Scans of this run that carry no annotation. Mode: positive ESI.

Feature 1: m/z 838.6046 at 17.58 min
[584.4381, 202]  [653.7171, 550]  [753.6778, 288]  [778.6417, 2212]
[779.9171, 1063]  [780.6407, 10000]  [806.6232, 348]  [820.6838, 356]

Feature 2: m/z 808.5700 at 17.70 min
[184.0442, 10000]  [185.0200, 1729]  [186.0056, 425]  [624.4940, 272]
[747.5074, 435]  [748.5109, 2216]  [749.5233, 478]

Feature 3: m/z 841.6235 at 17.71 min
[502.4736, 327]  [518.3165, 334]  [681.9239, 416]  [771.6425, 757]
[782.4622, 347]  [783.4774, 2487]  [784.5813, 10000]  [804.5678, 7646]
[805.5575, 3264]  [828.5803, 573]

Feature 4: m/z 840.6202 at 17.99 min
[556.1486, 448]  [560.4493, 302]  [655.6708, 293]  [657.4732, 289]
[780.5391, 1296]  [781.4280, 2002]  [782.4885, 10000]  [794.4458, 284]
[808.5731, 681]  [822.5630, 325]

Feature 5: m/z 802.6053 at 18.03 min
[146.9817, 2896]  [171.1614, 562]  [184.0732, 10000]  [185.0772, 1063]
[444.2217, 904]  [445.2223, 856]  [605.2709, 506]  [619.4659, 5942]
[661.7388, 566]  [720.4567, 3423]

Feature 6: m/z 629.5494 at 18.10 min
[145.0261, 775]  [163.1171, 979]  [189.1351, 806]  [267.1984, 1406]
[271.1929, 1276]  [289.2040, 2103]  [341.2715, 10000]  [345.2379, 7290]
[555.5107, 1176]  [629.5549, 5732]

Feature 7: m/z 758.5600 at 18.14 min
[184.0658, 10000]  [185.0955, 2844]  [186.0816, 1021]  [698.4877, 217]

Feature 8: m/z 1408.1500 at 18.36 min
[685.5657, 329]  [686.5419, 227]  [703.6079, 8364]  [704.5688, 10000]
[705.5609, 2018]  [717.6166, 380]  [718.6315, 373]  [886.6086, 5278]
[887.6290, 8052]  [888.6117, 1868]

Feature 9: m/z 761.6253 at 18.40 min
[184.0600, 8291]  [185.0318, 1674]  [439.3647, 1377]  [462.8559, 1300]
[521.3463, 1142]  [633.9227, 2003]  [661.3461, 1163]  [703.6430, 6484]
[733.0849, 1443]  [743.6253, 10000]

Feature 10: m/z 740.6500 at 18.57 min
[184.0369, 10000]  [185.0381, 2487]  [186.0444, 1052]  [599.5093, 471]
[710.8266, 436]  [722.6843, 1390]

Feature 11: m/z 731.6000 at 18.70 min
[183.9800, 10000]  [185.0216, 3601]  [186.0304, 1057]  [682.2299, 1171]
[713.6192, 1527]

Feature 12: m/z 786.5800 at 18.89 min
[124.9998, 414]  [184.0733, 10000]  [185.0770, 3904]  [186.0777, 3938]
[187.0813, 814]  [645.4860, 205]

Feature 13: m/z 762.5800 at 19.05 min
[124.9997, 392]  [184.0732, 10000]  [185.0769, 4414]  [186.0776, 4456]
[187.0811, 1107]  [188.0816, 204]

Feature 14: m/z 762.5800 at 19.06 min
[184.0225, 10000]  [185.0573, 5142]  [186.0564, 5845]  [187.1029, 1400]
[188.1232, 258]

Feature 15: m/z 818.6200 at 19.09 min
[184.0072, 2620]  [656.6427, 250]  [759.6329, 1860]  [760.5221, 10000]
[780.5624, 699]  [781.6845, 283]

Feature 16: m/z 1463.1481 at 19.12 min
[705.6289, 5840]  [719.7086, 345]  [758.6289, 9766]  [772.6571, 901]
[941.6543, 10000]  [942.4087, 278]

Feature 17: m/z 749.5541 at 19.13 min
[184.1557, 4958]  [185.0815, 2949]  [290.2156, 1011]  [359.2331, 3557]
[388.3053, 1671]  [390.3040, 10000]  [391.3332, 9341]  [599.6526, 944]
[620.6517, 3350]  [731.6375, 2795]

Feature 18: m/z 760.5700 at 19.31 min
[184.0286, 10000]  [185.0329, 2761]  [186.0420, 1036]

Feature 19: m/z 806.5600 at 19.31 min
[146.9817, 5586]  [184.0732, 1528]  [465.2368, 332]  [601.5184, 3044]
[623.5005, 10000]  [747.4934, 4573]  [806.5674, 2428]

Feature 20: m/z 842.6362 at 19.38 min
[659.5956, 1213]  [783.4764, 7446]  [784.5552, 10000]

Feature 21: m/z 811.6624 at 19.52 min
[183.9958, 4031]  [185.0153, 1296]  [186.0902, 499]  [671.5806, 373]
[753.6061, 1013]  [754.5906, 10000]

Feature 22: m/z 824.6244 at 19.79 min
[184.1404, 497]  [544.3729, 1881]  [625.5560, 326]  [639.0460, 307]
[765.5532, 2576]  [766.6599, 10000]  [792.7814, 966]

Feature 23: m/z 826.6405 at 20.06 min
[184.0666, 1737]  [522.0439, 814]  [546.3444, 591]  [609.8688, 504]
[764.4022, 772]  [766.5304, 677]  [767.5944, 5854]  [768.5779, 10000]
[795.7742, 488]  [811.0894, 698]

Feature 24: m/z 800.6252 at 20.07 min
[183.9793, 1210]  [520.3349, 1129]  [742.5070, 10000]  [768.5563, 491]

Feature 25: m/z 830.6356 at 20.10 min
[146.9814, 1520]  [169.0073, 465]  [184.0732, 10000]  [185.0772, 783]
[445.2677, 543]  [494.7568, 552]  [566.8640, 545]  [641.0065, 541]
[647.5639, 5996]  [771.5621, 1221]

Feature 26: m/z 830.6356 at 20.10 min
[183.9998, 656]  [423.2900, 261]  [504.3784, 705]  [647.6272, 1119]
[770.8533, 1273]  [771.6049, 10000]  [772.6125, 5234]  [790.6326, 219]
[794.5576, 205]  [795.7275, 309]

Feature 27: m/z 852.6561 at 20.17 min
[464.4034, 375]  [551.6269, 420]  [669.6323, 588]  [770.4896, 403]
[791.9163, 485]  [792.8486, 1447]  [793.7086, 3518]  [794.6971, 10000]
[834.0551, 542]  [834.8624, 439]

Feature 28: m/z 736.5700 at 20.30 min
[184.1048, 10000]  [185.1308, 2612]  [186.0972, 1040]

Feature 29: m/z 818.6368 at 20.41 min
[184.1060, 1630]  [758.6521, 235]  [759.6333, 1470]  [760.5925, 10000]

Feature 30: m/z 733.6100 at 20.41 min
[184.0732, 10000]  [185.0769, 2705]  [186.0776, 1027]

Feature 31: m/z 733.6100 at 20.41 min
[184.0267, 10000]  [185.0171, 2532]  [186.0090, 967]  [715.5969, 1509]

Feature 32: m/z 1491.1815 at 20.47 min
[731.0065, 341]  [731.6248, 5078]  [745.6434, 327]  [760.5851, 7876]
[774.6062, 970]  [943.6174, 10000]  [944.3483, 293]

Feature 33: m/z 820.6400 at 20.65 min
[184.0360, 10000]  [637.4764, 1381]  [761.4827, 6040]  [762.5742, 1820]
[782.6487, 602]

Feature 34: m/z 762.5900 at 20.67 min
[184.0405, 10000]  [185.0251, 2720]  [186.0365, 1017]

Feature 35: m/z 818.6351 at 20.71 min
[184.0352, 5518]  [504.5195, 663]  [506.4654, 553]  [526.2856, 844]
[552.4152, 983]  [675.8624, 685]  [676.7251, 3044]  [677.6207, 3586]
[759.4512, 2009]  [760.5769, 10000]

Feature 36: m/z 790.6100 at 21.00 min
[124.9995, 378]  [184.0733, 10000]  [185.0769, 4204]  [186.0777, 4563]
[187.0810, 883]

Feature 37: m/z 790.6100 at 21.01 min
[184.0897, 10000]  [185.0825, 4680]  [186.0769, 4553]  [187.0675, 1112]
[526.4317, 207]

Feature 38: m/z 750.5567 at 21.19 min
[146.9820, 988]  [184.0733, 4758]  [185.0769, 917]  [495.2655, 5698]
[551.3287, 10000]  [604.5446, 293]  [607.3914, 6509]  [625.5170, 321]
[626.5159, 507]  [663.4542, 1587]

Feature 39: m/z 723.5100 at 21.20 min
[184.1076, 552]  [598.5312, 1200]  [599.5940, 4707]  [607.5663, 366]
[608.4865, 901]  [625.5278, 1088]  [663.4675, 6787]  [664.4371, 10000]
[705.6447, 822]  [706.6113, 477]

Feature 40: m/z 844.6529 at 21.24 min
[184.0733, 2299]  [268.1517, 236]  [269.1653, 272]  [502.4644, 236]
[550.4929, 469]  [661.6962, 520]  [760.5649, 273]  [784.7496, 770]
[785.6363, 8042]  [786.6357, 10000]

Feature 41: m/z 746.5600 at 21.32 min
[184.0368, 8003]  [185.0429, 1287]  [603.5435, 987]  [604.6389, 1646]
[605.5529, 10000]  [727.5817, 280]  [728.5969, 988]

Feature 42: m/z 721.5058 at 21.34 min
[124.9992, 294]  [184.0731, 10000]  [185.0769, 3123]  [186.0776, 1375]

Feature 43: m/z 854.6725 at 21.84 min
[492.3654, 970]  [769.6447, 1678]  [794.7584, 606]  [795.8387, 2158]
[796.7195, 10000]  [818.7339, 662]  [822.6714, 1558]  [836.8842, 701]
[837.7261, 710]  [854.6833, 1649]

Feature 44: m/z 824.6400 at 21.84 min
[184.0526, 10000]  [185.0490, 2551]  [186.0780, 764]  [641.5653, 567]
[764.6130, 981]  [765.5638, 2686]  [781.6021, 413]

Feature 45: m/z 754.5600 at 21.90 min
[295.3348, 218]  [361.2821, 1517]  [362.2784, 2544]  [363.2879, 1421]
[392.3024, 6724]  [393.2885, 10000]  [394.3019, 5361]  [613.5667, 297]
[735.6929, 425]  [736.5976, 2854]

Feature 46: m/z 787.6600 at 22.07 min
[184.0109, 10000]  [184.9694, 1055]  [186.0666, 427]  [729.4618, 263]
[768.5683, 218]  [769.6412, 1526]

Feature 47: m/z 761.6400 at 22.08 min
[184.0320, 10000]  [185.0367, 2443]  [186.0213, 1304]  [743.6113, 2085]

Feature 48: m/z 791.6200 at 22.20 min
[124.9997, 417]  [184.0732, 10000]  [185.0768, 3040]  [186.0776, 1901]

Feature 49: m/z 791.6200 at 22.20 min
[184.0266, 10000]  [185.0434, 2727]  [186.0527, 1692]

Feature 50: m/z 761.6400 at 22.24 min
[184.0585, 10000]  [185.0631, 2593]  [186.0460, 1197]  [743.6716, 2231]

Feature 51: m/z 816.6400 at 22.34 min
[184.0499, 10000]  [185.0408, 2646]  [186.0389, 1021]

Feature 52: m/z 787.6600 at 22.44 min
[184.1016, 10000]  [185.1121, 2207]  [186.1175, 728]  [769.0439, 309]
[769.7363, 1586]

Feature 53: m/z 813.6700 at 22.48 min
[184.0795, 10000]  [185.0703, 2864]  [186.1272, 638]  [753.7155, 274]
[754.8034, 329]  [755.6794, 625]  [794.8286, 590]  [795.8142, 2097]

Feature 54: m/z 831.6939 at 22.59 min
[184.0033, 10000]  [813.6603, 828]

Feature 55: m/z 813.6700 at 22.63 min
[184.0175, 10000]  [184.9768, 1510]  [186.0801, 338]  [689.6660, 210]
[753.5577, 549]  [754.5413, 482]  [755.6964, 451]  [794.7311, 468]
[795.5980, 1320]

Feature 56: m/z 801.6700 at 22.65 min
[184.0484, 10000]  [185.0585, 2252]  [186.0414, 478]  [782.6711, 828]
[783.7183, 1708]

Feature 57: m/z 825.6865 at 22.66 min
[184.0618, 10000]  [185.0466, 525]  [642.6177, 377]  [765.6732, 1329]
[766.6143, 2393]  [796.3123, 343]  [807.6976, 1293]  [825.6744, 329]

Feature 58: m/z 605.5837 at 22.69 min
[299.2382, 7559]  [300.2899, 434]  [345.3119, 290]  [346.3310, 6201]
[569.5726, 471]  [570.5618, 7988]  [588.5062, 10000]

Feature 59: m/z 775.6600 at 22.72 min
[184.0139, 10000]  [184.9955, 2639]  [185.9936, 944]  [650.6497, 621]
[651.6045, 758]  [756.6017, 482]  [757.6304, 1532]

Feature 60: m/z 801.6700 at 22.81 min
[184.0595, 10000]  [185.0668, 2327]  [186.0922, 845]  [414.3706, 217]
[759.6734, 1096]  [782.8094, 312]  [783.7287, 1989]

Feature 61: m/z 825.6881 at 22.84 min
[184.0661, 10000]  [185.0695, 278]  [642.6454, 244]  [765.7269, 482]
[766.6464, 2522]  [807.7662, 1880]

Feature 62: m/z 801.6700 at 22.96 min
[184.0915, 10000]  [185.0551, 2563]  [186.0413, 526]  [782.7061, 700]
[783.7328, 1864]

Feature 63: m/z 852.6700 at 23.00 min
[184.0323, 10000]  [185.0224, 2314]  [186.0278, 745]  [565.5225, 210]
[669.6129, 323]  [792.6068, 1008]  [793.6035, 2437]  [809.6332, 286]

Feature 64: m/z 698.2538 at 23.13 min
[149.0449, 5015]  [207.0323, 1285]  [221.0845, 10000]  [225.0430, 7261]
[239.0951, 3855]  [281.0511, 3577]  [295.1033, 3152]  [299.0616, 3428]
[355.0698, 1006]  [369.1222, 1526]

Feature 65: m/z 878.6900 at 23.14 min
[184.0358, 10000]  [185.0214, 2603]  [186.0599, 622]  [591.5395, 433]
[818.6554, 270]  [819.6183, 570]

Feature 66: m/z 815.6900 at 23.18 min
[184.0522, 10000]  [185.0558, 2725]  [186.0169, 1053]  [797.6958, 2678]

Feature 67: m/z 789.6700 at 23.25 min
[184.0743, 10000]  [185.0529, 1891]  [186.1294, 594]  [770.7498, 975]
[771.7022, 1100]

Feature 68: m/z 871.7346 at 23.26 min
[268.2449, 2128]  [269.0250, 1142]  [688.7188, 2793]  [786.6900, 803]
[787.7653, 1438]  [800.5667, 1030]  [812.7303, 3735]  [813.6908, 10000]
[814.7517, 840]  [852.6832, 1083]

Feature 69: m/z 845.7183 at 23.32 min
[104.1068, 1912]  [121.9037, 553]  [184.0733, 10000]  [185.0759, 1284]
[254.1331, 538]  [268.1299, 2676]  [310.0190, 615]  [571.7400, 542]
[649.3584, 523]  [655.5133, 532]

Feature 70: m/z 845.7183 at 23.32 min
[184.1268, 5039]  [268.1191, 10000]  [269.2209, 3367]  [760.6823, 1664]
[761.6945, 4705]  [783.3537, 1333]  [787.6481, 2299]  [816.1229, 1627]
[827.8680, 5732]  [836.5820, 1744]

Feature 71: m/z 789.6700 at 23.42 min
[184.0278, 10000]  [184.9950, 2632]  [186.0139, 815]  [770.5883, 501]
[771.6181, 1411]

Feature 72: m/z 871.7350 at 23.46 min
[268.0441, 2129]  [688.6902, 4700]  [786.8106, 2893]  [787.6853, 2000]
[795.0187, 1564]  [795.8240, 2334]  [812.6961, 5718]  [813.8085, 10000]
[825.7161, 1686]  [854.0286, 2876]

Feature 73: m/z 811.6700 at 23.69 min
[146.9817, 1187]  [184.0732, 3362]  [606.6187, 305]  [627.5888, 799]
[628.5990, 6025]  [751.5790, 882]  [752.5923, 10000]  [811.6658, 2323]

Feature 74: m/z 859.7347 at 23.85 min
[184.0265, 3384]  [385.3271, 1320]  [386.3541, 1448]  [474.4593, 9482]
[475.4910, 10000]  [799.7623, 1224]  [800.7208, 1964]  [801.7888, 2654]
[829.6364, 1898]  [841.7765, 6562]

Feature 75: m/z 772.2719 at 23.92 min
[149.0447, 5376]  [184.0732, 1346]  [207.0321, 1382]  [221.0843, 10000]
[225.0427, 6929]  [239.0947, 4172]  [281.0507, 3633]  [295.1031, 2112]
[299.0612, 3423]  [355.0695, 930]

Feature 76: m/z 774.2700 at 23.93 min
[149.0449, 4392]  [184.0732, 10000]  [221.0845, 7456]  [222.0842, 2073]
[223.0810, 2012]  [225.0428, 5264]  [239.0950, 3125]  [281.0512, 2344]
[295.1034, 1461]  [299.0618, 1692]

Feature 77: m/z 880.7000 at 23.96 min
[184.0338, 10000]  [185.0301, 2102]  [186.0319, 663]  [593.6323, 203]
[820.7457, 474]  [821.7208, 408]

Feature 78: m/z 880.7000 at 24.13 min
[184.0750, 10000]  [185.0536, 2072]  [186.0681, 693]  [593.6293, 260]
[594.6786, 216]  [697.8118, 446]  [819.8929, 231]  [820.7327, 1464]
[821.7102, 2676]  [880.7025, 2292]

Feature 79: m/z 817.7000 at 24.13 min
[183.9958, 10000]  [184.9882, 2764]  [186.0148, 928]  [671.5920, 1564]
[692.6215, 218]  [693.5739, 3538]  [759.5819, 211]  [798.8172, 232]
[799.7062, 2761]

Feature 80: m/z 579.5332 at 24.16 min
[123.0903, 506]  [137.0664, 562]  [151.1600, 351]  [165.1639, 244]
[221.1613, 349]  [239.1704, 3108]  [249.2396, 492]  [267.2283, 2316]
[323.3888, 196]  [579.5282, 10000]

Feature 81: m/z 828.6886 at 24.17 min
[184.0558, 10000]  [185.0365, 392]  [768.7068, 558]  [769.6494, 1158]
[810.6739, 692]

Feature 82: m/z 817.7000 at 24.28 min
[183.9978, 10000]  [185.0036, 2939]  [186.0064, 931]  [799.6669, 2849]

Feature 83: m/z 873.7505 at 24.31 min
[184.1643, 1371]  [268.1649, 1149]  [526.3679, 1412]  [617.5571, 2360]
[690.4269, 2656]  [733.7670, 1087]  [786.6876, 1205]  [789.8892, 1453]
[815.6752, 10000]  [855.9071, 2844]

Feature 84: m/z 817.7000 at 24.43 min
[184.0466, 10000]  [185.0701, 2710]  [186.0427, 1014]  [799.6713, 2678]
[817.6938, 409]

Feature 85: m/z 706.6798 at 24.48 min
[184.0740, 2872]  [206.2457, 1679]  [264.2689, 3374]  [314.0038, 1814]
[337.2345, 8724]  [338.2397, 2963]  [453.2168, 2426]  [454.2211, 5760]
[579.3538, 2887]  [580.3617, 10000]

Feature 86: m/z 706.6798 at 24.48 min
[337.2931, 2119]  [338.1993, 1364]  [439.3383, 736]  [454.3919, 777]
[579.3557, 1863]  [580.3317, 10000]  [581.4038, 1260]  [630.5741, 3277]
[648.5489, 5442]  [688.6931, 1877]

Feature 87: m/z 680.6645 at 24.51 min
[180.1066, 765]  [383.1427, 614]  [408.3059, 688]  [409.3198, 609]
[604.6734, 6540]  [622.5717, 9154]  [623.5390, 1143]  [644.6468, 2058]
[662.6976, 10000]  [663.4832, 1145]

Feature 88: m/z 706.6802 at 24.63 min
[433.3409, 1223]  [439.2739, 1093]  [523.5291, 1770]  [579.3954, 1821]
[580.4208, 7027]  [609.5752, 1093]  [630.6876, 5610]  [648.6214, 10000]
[688.6435, 4489]  [689.8203, 1378]

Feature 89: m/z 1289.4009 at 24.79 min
[912.6581, 5757]  [928.8879, 7622]  [1034.9492, 4946]  [1174.9012, 6602]
[1205.7135, 7529]  [1208.2555, 4756]  [1230.2906, 5811]  [1247.0486, 8486]
[1272.5743, 10000]  [1273.4501, 6777]

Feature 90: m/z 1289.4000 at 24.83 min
[926.7191, 4939]  [957.8134, 3357]  [1071.7081, 3234]  [1100.7308, 3978]
[1168.1187, 6022]  [1203.8110, 6017]  [1204.9199, 10000]  [1207.8651, 8323]
[1216.3013, 4125]  [1231.2825, 4713]

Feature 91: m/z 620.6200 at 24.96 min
[250.2350, 1041]  [251.2076, 956]  [264.2272, 5708]  [265.2398, 5942]
[266.2314, 1979]  [283.2400, 637]  [589.6567, 1348]  [590.6113, 1376]
[601.6342, 8706]  [602.5881, 10000]

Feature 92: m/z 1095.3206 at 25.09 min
[785.5823, 3223]  [786.6853, 7905]  [787.6142, 2683]  [814.6964, 10000]
[1011.5504, 3218]  [1014.7099, 3987]  [1036.5569, 6973]  [1037.8701, 8203]
[1077.0897, 4214]  [1078.0609, 5933]

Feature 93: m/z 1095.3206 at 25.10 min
[402.1935, 1631]  [430.3396, 1976]  [750.7456, 1924]  [785.6012, 7139]
[786.5904, 4777]  [813.7327, 10000]  [814.7759, 3283]  [1035.8766, 3757]
[1077.3643, 2858]  [1078.2285, 2065]

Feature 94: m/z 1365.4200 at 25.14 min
[808.6403, 3051]  [878.5944, 3095]  [902.7931, 5761]  [934.8612, 3973]
[1010.6908, 2827]  [1143.7833, 3576]  [1221.8790, 4522]  [1225.2816, 4506]
[1304.8119, 10000]  [1330.7319, 3830]

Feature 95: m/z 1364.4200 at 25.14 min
[679.8429, 5617]  [1072.8080, 6139]  [1089.8744, 4643]  [1106.6271, 9008]
[1280.0010, 5481]  [1297.2358, 5227]  [1302.6613, 9764]  [1306.4606, 5162]
[1308.6204, 5626]  [1346.0227, 10000]

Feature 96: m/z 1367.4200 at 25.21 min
[673.8876, 5781]  [737.7700, 7524]  [756.4279, 5803]  [921.6086, 7913]
[1116.0026, 8668]  [1282.6696, 6321]  [1308.3665, 7135]  [1331.2019, 6414]
[1337.7081, 6144]  [1349.7140, 10000]

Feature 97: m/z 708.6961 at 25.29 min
[411.4056, 517]  [437.4398, 207]  [523.6241, 249]  [607.4542, 305]
[632.7111, 4709]  [650.6591, 10000]  [673.7883, 674]  [690.6248, 705]

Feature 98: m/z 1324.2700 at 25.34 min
[672.6846, 5498]  [673.6756, 10000]  [674.6874, 5166]  [1264.1615, 214]
[1275.2627, 314]  [1306.3203, 254]

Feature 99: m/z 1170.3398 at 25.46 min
[785.9507, 4424]  [809.7411, 2484]  [897.9559, 3120]  [919.6035, 5742]
[1086.1124, 3362]  [1113.2079, 3569]  [1114.0864, 5044]  [1128.2358, 3464]
[1153.0084, 10000]  [1153.9232, 2517]

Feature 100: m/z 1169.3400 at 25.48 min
[752.7029, 5062]  [834.6845, 4574]  [835.8489, 5819]  [1084.6766, 7488]
[1087.6091, 5897]  [1109.4137, 10000]  [1111.0963, 5200]  [1112.7128, 4095]
[1151.0902, 9730]  [1151.7765, 4441]

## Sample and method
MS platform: LTQ Velos ETD
Method: LC-MS/MS lipidomics positive mode
Run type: pooled QC
Study: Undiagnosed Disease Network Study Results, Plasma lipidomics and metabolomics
